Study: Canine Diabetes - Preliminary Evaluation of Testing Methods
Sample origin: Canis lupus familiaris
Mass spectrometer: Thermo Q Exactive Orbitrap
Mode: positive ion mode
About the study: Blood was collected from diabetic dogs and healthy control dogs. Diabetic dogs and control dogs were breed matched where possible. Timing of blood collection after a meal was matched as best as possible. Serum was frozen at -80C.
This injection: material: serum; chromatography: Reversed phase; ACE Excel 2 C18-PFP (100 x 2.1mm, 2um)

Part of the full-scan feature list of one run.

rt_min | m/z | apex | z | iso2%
7.38 | 302.1954 | 1.3e6 | 1 | 2
7.38 | 236.1275 | 6.0e5 | 1 | -
7.39 | 82.0221 | 4.2e5 | - | -
7.41 | 367.1488 | 2.6e5 | 1 | -
7.41 | 102.0066 | 1.7e5 | - | -
7.41 | 258.1693 | 3.2e5 | 1 | -
7.42 | 188.1276 | 2.1e5 | - | -
7.42 | 192.0686 | 4.3e5 | 1 | -
7.43 | 79.0178 | 5.8e5 | - | -
7.43 | 144.0806 | 4.8e5 | - | -
7.43 | 143.0729 | 4.0e5 | 1 | -
7.43 | 160.0752 | 2.1e5 | 1 | -
7.43 | 262.0139 | 2.1e5 | - | -
7.43 | 201.0328 | 2.0e5 | 2 | -
7.43 | 180.5192 | 1.8e5 | 2 | -
7.43 | 184.0752 | 2.5e5 | - | -
7.43 | 189.5248 | 2.4e5 | 2 | -
7.44 | 89.5066 | 9.4e5 | - | -
7.44 | 82.0221 | 4.4e5 | - | -
7.45 | 314.1799 | 2.1e5 | 1 | -
7.45 | 319.1353 | 1.7e5 | 1 | -
7.46 | 223.1069 | 4.4e5 | 1 | -
7.46 | 231.1696 | 4.1e5 | 1 | -
7.46 | 136.1118 | 3.1e5 | 1 | -
7.47 | 276.1797 | 1.7e5 | 1 | -
7.47 | 152.0359 | 1.0e6 | 2 | -
7.47 | 140.5280 | 2.9e5 | - | -
7.48 | 317.0945 | 2.0e5 | 1 | -
7.49 | 82.0221 | 4.3e5 | - | -
7.49 | 261.1437 | 1.7e5 | - | -
7.49 | 179.0676 | 2.2e5 | - | -
7.51 | 281.1124 | 6.7e5 | 1 | -
7.51 | 257.1276 | 2.6e5 | 1 | -
7.51 | 183.1124 | 1.8e5 | - | -
7.52 | 73.0648 | 2.1e5 | - | -
7.53 | 179.5807 | 1.8e5 | - | -
7.53 | 349.1823 | 4.9e5 | 1 | -
7.53 | 327.2002 | 3.5e5 | 1 | -
7.54 | 243.1823 | 2.5e5 | 2 | -
7.54 | 194.1746 | 2.5e5 | - | -
7.54 | 180.0992 | 1.9e5 | - | -
7.54 | 89.5067 | 1.1e6 | - | -
7.54 | 94.0450 | 1.1e6 | - | -
7.54 | 123.0486 | 3.0e5 | - | -
7.54 | 103.0315 | 2.8e5 | - | -
7.54 | 172.1022 | 2.2e5 | - | -
7.54 | 95.0438 | 1.8e5 | - | -
7.55 | 82.0221 | 4.6e5 | - | -
7.55 | 102.0605 | 1.9e5 | - | -
7.55 | 102.0078 | 1.8e5 | - | -
7.56 | 179.0723 | 1.3e6 | 2 | -
7.56 | 166.1435 | 2.1e5 | - | -
7.57 | 145.0349 | 1.3e6 | - | -
7.57 | 109.5214 | 2.3e5 | - | -
7.57 | 117.0908 | 2.1e5 | - | -
7.57 | 146.0598 | 8.7e5 | 1 | -
7.57 | 247.1435 | 3.3e5 | 1 | -
7.57 | 215.1249 | 2.2e5 | - | -
7.57 | 83.5169 | 1.9e5 | - | -
7.58 | 224.0911 | 7.4e5 | 1 | -
7.58 | 131.1065 | 2.3e5 | - | -
7.58 | 152.0359 | 2.0e5 | - | -
7.59 | 183.1124 | 4.8e5 | 1 | -
7.59 | 190.1069 | 2.6e5 | - | -
7.60 | 104.0301 | 1.0e6 | - | -
7.60 | 172.0963 | 2.6e5 | - | -
7.60 | 90.5068 | 1.8e5 | - | -
7.60 | 89.5066 | 1.1e6 | - | -
7.60 | 169.0855 | 2.8e5 | 1 | -
7.61 | 79.0178 | 8.2e5 | - | -
7.61 | 261.1217 | 7.5e5 | 1 | -
7.61 | 292.0671 | 1.8e5 | - | -
7.62 | 207.1102 | 8.4e5 | - | -
7.62 | 151.0346 | 3.2e5 | - | -
7.62 | 162.1097 | 5.3e5 | - | -
7.62 | 190.0828 | 3.8e5 | - | -
7.62 | 134.0929 | 2.9e5 | - | -
7.62 | 145.0842 | 2.6e5 | - | -
7.62 | 290.0515 | 2.5e5 | - | -
7.62 | 230.0971 | 1.3e6 | - | -
7.62 | 143.0721 | 1.1e6 | 1 | -
7.62 | 115.0532 | 7.4e5 | - | -
7.62 | 249.0599 | 3.5e5 | - | -
7.62 | 164.5608 | 2.3e5 | - | -
7.63 | 170.0601 | 7.4e5 | - | -
7.63 | 237.0861 | 3.8e5 | - | -
7.63 | 77.0381 | 3.1e5 | - | -
7.63 | 651.2222 | 2.5e5 | - | -
7.63 | 74.0235 | 1.2e6 | - | -
7.63 | 204.0899 | 5.5e5 | - | -
7.63 | 205.4032 | 5.1e5 | - | -
7.63 | 447.1318 | 4.3e5 | 1 | -
7.63 | 206.1760 | 3.2e5 | - | -
7.63 | 231.1129 | 1.9e5 | - | -
7.63 | 163.0520 | 1.4e6 | 2 | -
7.63 | 243.0528 | 8.3e5 | - | -
7.63 | 221.0923 | 7.8e5 | - | -
7.63 | 281.1130 | 5.9e5 | - | -
7.63 | 142.5390 | 5.5e5 | - | -
7.63 | 142.0648 | 4.0e5 | - | -
7.63 | 203.0820 | 3.6e5 | - | -
7.63 | 346.1538 | 3.3e5 | - | -
7.63 | 157.0758 | 2.9e5 | - | -
7.63 | 305.0203 | 2.9e5 | - | -
7.63 | 360.2011 | 2.6e5 | - | -
7.64 | 224.0701 | 5.8e5 | - | -
7.64 | 158.0595 | 3.4e5 | - | -
7.64 | 108.5362 | 2.7e5 | - | -
7.64 | 114.0733 | 2.1e5 | - | -
7.64 | 173.0704 | 1.8e5 | - | -
7.64 | 151.5442 | 5.5e5 | - | -
7.64 | 82.0220 | 3.7e5 | - | -
7.64 | 148.9767 | 1.7e5 | - | -
7.64 | 204.7864 | 2.8e5 | - | -
7.64 | 119.0895 | 2.5e5 | - | -
7.65 | 217.0962 | 9.5e5 | - | -
7.65 | 111.5407 | 9.2e5 | - | -
7.65 | 358.2054 | 2.2e5 | - | -
7.65 | 138.0546 | 1.3e6 | 1 | -
7.65 | 120.0442 | 1.0e6 | 1 | -
7.65 | 79.0178 | 8.7e5 | - | -
7.65 | 314.0862 | 3.0e5 | - | -
7.65 | 113.0352 | 2.5e5 | - | -
7.66 | 82.0221 | 4.0e5 | - | -
7.66 | 215.1247 | 3.2e5 | - | -
7.66 | 130.9661 | 2.0e5 | - | -
7.66 | 125.0595 | 1.9e5 | - | -
7.66 | 249.0888 | 2.6e5 | - | -
7.68 | 82.0221 | 4.5e5 | - | -
7.68 | 265.1543 | 2.1e5 | 1 | -
7.68 | 124.0755 | 3.1e5 | - | -
7.68 | 102.0061 | 1.9e5 | - | -
7.69 | 155.5281 | 2.1e5 | 2 | -
7.69 | 204.1224 | 2.0e5 | - | -
7.69 | 162.0547 | 1.7e5 | - | -
7.69 | 225.1226 | 9.3e5 | 1 | 3
7.69 | 171.9925 | 6.8e5 | - | -
7.69 | 226.1044 | 3.0e5 | 1 | -
7.69 | 144.0435 | 1.9e5 | - | -
7.69 | 261.1225 | 1.0e6 | 1 | -
7.69 | 82.0221 | 5.0e5 | - | -
7.69 | 264.1417 | 2.7e5 | - | -
7.70 | 185.1280 | 3.4e5 | 1 | 10
7.70 | 388.2530 | 1.2e6 | 1 | 4
7.70 | 393.2082 | 2.7e5 | 1 | -
7.70 | 371.2266 | 2.1e5 | 1 | -
7.71 | 152.5335 | 3.8e5 | 2 | -
7.71 | 100.0289 | 2.7e5 | - | -
7.72 | 243.1821 | 3.2e5 | 2 | -
7.72 | 195.1123 | 2.0e5 | - | -
7.72 | 82.5371 | 4.8e5 | - | -
7.72 | 98.9842 | 2.5e5 | - | -
7.73 | 70.0125 | 1.1e6 | - | -
7.73 | 97.9913 | 5.1e5 | - | -
7.73 | 296.1483 | 1.3e6 | 1 | -
7.73 | 89.5066 | 1.1e6 | - | -
7.73 | 83.5168 | 1.9e5 | - | -
7.74 | 174.1120 | 9.1e5 | 1 | -
7.74 | 111.1166 | 3.0e5 | 1 | -
7.74 | 88.0756 | 2.6e5 | - | -
7.75 | 295.1279 | 1.3e6 | 1 | 3
7.75 | 97.5144 | 3.0e5 | - | -
7.75 | 129.0908 | 1.9e5 | - | -
7.77 | 226.1043 | 2.3e5 | 1 | -
7.77 | 273.1224 | 1.9e5 | - | -
7.78 | 91.5237 | 1.7e5 | - | -
7.78 | 173.0298 | 5.4e5 | - | -
7.78 | 82.0221 | 5.2e5 | - | -
7.80 | 102.0606 | 2.2e5 | - | -
7.80 | 90.5066 | 1.7e5 | - | -
7.80 | 214.0856 | 3.3e5 | 1 | -
7.80 | 279.6854 | 2.1e5 | 2 | -
7.81 | 158.0961 | 6.7e5 | 1 | -
7.81 | 130.1588 | 1.3e6 | 1 | -
7.82 | 175.1073 | 3.2e5 | 1 | -
7.82 | 132.1016 | 2.7e5 | - | -
7.82 | 83.5168 | 1.8e5 | - | -
7.82 | 90.5066 | 1.8e5 | - | -
7.83 | 99.0138 | 2.6e5 | - | -
7.84 | 82.0221 | 4.6e5 | - | -
7.84 | 244.1536 | 1.0e6 | 1 | -
7.84 | 92.5222 | 5.1e5 | - | -
7.84 | 127.0752 | 2.6e5 | - | -
7.85 | 216.1013 | 3.3e5 | 1 | -
7.85 | 437.2348 | 2.3e5 | 1 | -
7.85 | 432.2794 | 9.5e5 | 1 | 4
7.85 | 141.0438 | 2.1e5 | - | -
7.86 | 267.1195 | 2.9e5 | 1 | -
7.86 | 169.0856 | 2.7e5 | 1 | -
7.86 | 278.1379 | 2.3e5 | 1 | -
7.87 | 185.1280 | 4.3e5 | 1 | -
7.87 | 209.0780 | 2.7e5 | 1 | -
7.88 | 204.0650 | 6.3e5 | 1 | -
7.88 | 160.0965 | 2.5e5 | - | -
7.88 | 172.0963 | 2.7e5 | 1 | -
7.88 | 180.0697 | 1.2e6 | 2 | -
7.88 | 168.5618 | 2.1e5 | - | -
7.89 | 195.0873 | 1.9e5 | - | -
7.89 | 91.0242 | 2.7e5 | - | -
7.90 | 79.0178 | 3.7e5 | - | -
7.91 | 102.0073 | 2.2e5 | - | -
7.92 | 89.5066 | 1.1e6 | - | -
7.92 | 90.5067 | 1.9e5 | - | -
7.92 | 289.1173 | 3.8e5 | 1 | -
7.92 | 208.0598 | 3.7e5 | 1 | -
7.92 | 164.5336 | 1.9e5 | 2 | -
7.92 | 245.1852 | 9.5e5 | 1 | -
7.93 | 216.1376 | 9.7e5 | 1 | -
7.94 | 82.0221 | 5.1e5 | - | -
7.94 | 83.5168 | 2.0e5 | - | -
7.95 | 102.0060 | 2.2e5 | - | -
7.95 | 265.1174 | 1.8e5 | 1 | -
7.96 | 83.5168 | 2.0e5 | - | -
7.96 | 192.1047 | 5.3e5 | 1 | -
7.96 | 175.0786 | 1.7e5 | - | -
7.97 | 267.1195 | 2.8e5 | 1 | -
7.97 | 79.0178 | 4.4e5 | - | -
7.97 | 82.0221 | 5.4e5 | - | -
7.98 | 305.0945 | 6.5e5 | 1 | 4
7.98 | 263.1019 | 1.1e6 | 1 | -
7.98 | 476.3056 | 5.7e5 | 1 | 5
7.98 | 176.0372 | 4.6e5 | - | -
7.98 | 224.0403 | 3.6e5 | - | -
7.99 | 377.1445 | 4.0e5 | 1 | -
7.99 | 130.5088 | 1.8e5 | - | -
8.00 | 79.0178 | 4.2e5 | - | -
8.00 | 136.1118 | 1.7e5 | - | -
8.02 | 155.1174 | 3.6e5 | 1 | -
8.02 | 89.5066 | 1.2e6 | - | -
8.02 | 99.0138 | 2.5e5 | - | -
8.03 | 79.0178 | 3.4e5 | - | -
8.03 | 278.1379 | 5.3e5 | 1 | -
8.03 | 228.1012 | 9.1e5 | 1 | -
8.03 | 83.5168 | 1.9e5 | - | -
8.03 | 197.0780 | 1.8e5 | - | -
8.04 | 88.0756 | 2.6e5 | - | -
8.04 | 168.0728 | 4.6e5 | 2 | -
8.04 | 156.5648 | 1.8e5 | - | -
8.04 | 90.5067 | 1.7e5 | - | -
8.04 | 200.1065 | 1.7e5 | - | -
8.05 | 147.5595 | 1.2e6 | - | -
8.05 | 156.1016 | 1.0e6 | 1 | -
8.05 | 132.1016 | 5.4e5 | 1 | -
8.05 | 148.0614 | 1.7e5 | - | -
8.06 | 149.0230 | 3.2e5 | 1 | -
8.06 | 461.1909 | 2.8e5 | 1 | -
8.07 | 88.0756 | 2.8e5 | - | -
8.07 | 89.5066 | 1.1e6 | - | -
8.07 | 83.5168 | 2.1e5 | - | -
8.08 | 82.0221 | 5.3e5 | - | -
8.08 | 102.0607 | 2.4e5 | - | -
8.08 | 102.0081 | 2.0e5 | - | -
8.09 | 245.1852 | 3.3e5 | 1 | -
8.09 | 90.5064 | 1.9e5 | - | -
8.09 | 275.1381 | 5.9e5 | 1 | -
8.09 | 160.0965 | 7.1e5 | 1 | -
8.09 | 114.0913 | 3.3e5 | 1 | -
8.09 | 140.5517 | 2.9e5 | - | -
8.09 | 269.1352 | 2.0e5 | 1 | -
8.10 | 520.3320 | 3.2e5 | 1 | -
8.10 | 161.0651 | 1.9e5 | 2 | -
8.10 | 89.5066 | 1.1e6 | - | -
8.10 | 146.0929 | 4.9e5 | - | -
8.10 | 124.0755 | 1.8e5 | - | -
8.11 | 171.0913 | 7.2e5 | 1 | -
8.11 | 79.0178 | 4.2e5 | - | -
8.11 | 173.1070 | 3.8e5 | - | -
8.11 | 169.0518 | 2.9e5 | 2 | -
8.11 | 74.0235 | 2.7e5 | 1 | -
8.11 | 189.5648 | 2.0e5 | 2 | -
8.11 | 169.0756 | 5.0e5 | 1 | -
8.11 | 329.1560 | 2.8e5 | 1 | -
8.12 | 83.5168 | 2.1e5 | - | -
8.12 | 219.1122 | 1.7e5 | - | -
8.13 | 89.5066 | 1.2e6 | - | -
8.14 | 102.0063 | 2.4e5 | - | -
8.15 | 83.5169 | 2.2e5 | - | -
8.15 | 82.0221 | 5.7e5 | - | -
8.15 | 166.0860 | 3.4e5 | - | -
8.15 | 169.0855 | 2.7e5 | - | -
8.16 | 89.5066 | 1.2e6 | - | -
8.16 | 90.5067 | 1.8e5 | - | -
8.16 | 77.9985 | 1.7e5 | - | -
8.16 | 263.1139 | 1.7e5 | 3 | -
8.17 | 249.2426 | 3.7e5 | - | -
8.17 | 249.4935 | 2.5e5 | - | -
8.17 | 211.1434 | 2.3e5 | - | -
8.18 | 747.8570 | 2.8e5 | 2 | -
8.18 | 88.0756 | 2.7e5 | - | -
8.19 | 79.0178 | 3.6e5 | - | -
8.19 | 299.1381 | 7.2e5 | 1 | -
8.20 | 267.1196 | 3.2e5 | 1 | -
8.20 | 102.0623 | 2.0e5 | - | -
8.20 | 89.5066 | 1.1e6 | - | -
8.20 | 83.5168 | 2.1e5 | - | -
8.20 | 564.3581 | 2.1e5 | 1 | -
8.20 | 469.9938 | 1.7e5 | 2 | -
8.21 | 470.2446 | 1.7e5 | - | -
8.21 | 82.0221 | 5.0e5 | - | -
8.21 | 234.0577 | 4.2e5 | 1 | -
8.21 | 295.1502 | 1.9e5 | 1 | -
8.21 | 211.0938 | 1.8e5 | - | -
8.21 | 83.5168 | 1.8e5 | - | -
8.22 | 79.0178 | 3.9e5 | - | -
8.23 | 170.1172 | 7.7e5 | 1 | -
8.23 | 148.0614 | 7.3e5 | - | -
8.23 | 136.0517 | 2.4e5 | - | -
8.23 | 139.5709 | 2.3e5 | - | -
8.23 | 269.1353 | 1.9e5 | 1 | -
8.23 | 86.0963 | 1.2e6 | 1 | -
8.23 | 188.1276 | 7.9e5 | 1 | -
8.23 | 196.0939 | 7.6e5 | 1 | -
8.23 | 210.1095 | 5.2e5 | 1 | -
8.23 | 213.5986 | 5.0e5 | 2 | -
8.23 | 253.0851 | 4.6e5 | 1 | -
8.23 | 155.5457 | 3.2e5 | 2 | -
8.23 | 127.0463 | 2.9e5 | - | -
8.23 | 193.0854 | 1.7e5 | - | -
8.24 | 231.1122 | 2.2e5 | 1 | -
8.24 | 263.1382 | 4.2e5 | 1 | -
8.25 | 82.0221 | 4.9e5 | - | -
8.26 | 285.1588 | 5.0e5 | - | -
8.26 | 90.5067 | 2.0e5 | - | -
8.27 | 194.0807 | 1.0e6 | - | -
8.27 | 157.5439 | 3.0e5 | 2 | -
8.27 | 89.5066 | 1.2e6 | - | -
8.27 | 83.5169 | 2.4e5 | - | -
8.28 | 82.0221 | 5.1e5 | - | -
8.29 | 317.1484 | 3.1e5 | 1 | -
8.29 | 88.0756 | 2.9e5 | - | -
8.31 | 227.0807 | 3.1e5 | 1 | -
8.31 | 79.0178 | 3.6e5 | - | -
8.31 | 334.1386 | 1.9e5 | 1 | -
8.32 | 89.5066 | 1.2e6 | - | -
8.32 | 192.1013 | 2.7e5 | 1 | -
8.32 | 83.5168 | 2.4e5 | - | -
8.33 | 82.0221 | 5.6e5 | - | -
8.33 | 79.0178 | 3.4e5 | - | -
8.33 | 271.1144 | 3.7e5 | 1 | -
8.33 | 204.1225 | 1.8e5 | - | -
8.35 | 137.1322 | 1.9e5 | - | -
8.36 | 90.5066 | 1.9e5 | - | -
8.36 | 234.1310 | 4.3e5 | 1 | -
8.37 | 231.1121 | 2.2e5 | 1 | -
8.37 | 209.1143 | 3.3e5 | 1 | -
8.37 | 180.0804 | 3.1e5 | 1 | -
8.38 | 266.1379 | 1.7e5 | 1 | -
8.38 | 169.1219 | 2.1e5 | 1 | -
8.39 | 248.0733 | 5.5e5 | 1 | 5
8.39 | 79.0178 | 3.2e5 | - | -
8.39 | 168.1091 | 1.7e5 | 2 | -
8.40 | 83.5168 | 2.0e5 | - | -
8.40 | 90.5067 | 2.0e5 | - | -
8.40 | 194.1148 | 9.8e5 | 1 | -
8.40 | 295.1144 | 4.2e5 | 1 | -
8.41 | 205.0966 | 2.3e5 | 1 | 18
8.41 | 89.5066 | 1.2e6 | - | -
8.41 | 251.1846 | 2.9e5 | 1 | -
8.42 | 169.0756 | 5.1e5 | 1 | -
8.42 | 273.1664 | 3.7e5 | 1 | -
8.42 | 99.0138 | 2.9e5 | - | -
8.42 | 82.0221 | 5.5e5 | - | -
8.42 | 172.1328 | 6.1e5 | - | -
8.42 | 204.1226 | 2.9e5 | 1 | -
8.42 | 209.0916 | 1.8e5 | - | -
8.43 | 271.1145 | 5.1e5 | 1 | -
8.44 | 156.5362 | 1.7e5 | - | -
8.45 | 192.0650 | 4.9e5 | 1 | -
8.45 | 79.0178 | 3.1e5 | - | -
8.45 | 147.0472 | 2.5e5 | - | -
8.45 | 90.5066 | 1.8e5 | - | -
8.45 | 163.5456 | 1.2e6 | 2 | -
8.45 | 130.0496 | 3.7e5 | - | -
8.45 | 164.0736 | 3.5e5 | 1 | -
8.45 | 118.0683 | 1.8e5 | - | -
8.45 | 89.5066 | 1.2e6 | - | -
8.45 | 152.0377 | 2.0e5 | - | -
8.46 | 88.0756 | 2.8e5 | - | -
8.46 | 143.0324 | 1.7e5 | - | -
8.46 | 83.5168 | 2.3e5 | - | -
8.47 | 89.5066 | 1.2e6 | - | -
8.49 | 82.0221 | 5.9e5 | - | -
8.49 | 83.5168 | 2.3e5 | - | -
8.49 | 229.1406 | 2.6e5 | - | -
8.49 | 207.1587 | 2.4e5 | 1 | -
8.49 | 317.1487 | 4.8e5 | 1 | -
8.50 | 79.0178 | 3.1e5 | - | -
8.51 | 270.0787 | 4.8e5 | 1 | -
8.51 | 129.0075 | 8.5e5 | - | -
8.51 | 116.0341 | 7.7e5 | 1 | -
8.51 | 150.0225 | 7.2e5 | 2 | -
8.51 | 88.0393 | 6.1e5 | 1 | -
8.51 | 127.5259 | 5.8e5 | - | -
8.51 | 141.5319 | 1.8e5 | - | -
8.51 | 90.5068 | 1.8e5 | - | -
8.51 | 318.0487 | 1.7e5 | - | -
8.51 | 138.0128 | 1.3e6 | - | -
8.51 | 132.0290 | 7.7e5 | 1 | -
8.51 | 197.0076 | 5.5e5 | 2 | -
8.51 | 160.0237 | 5.4e5 | 1 | -
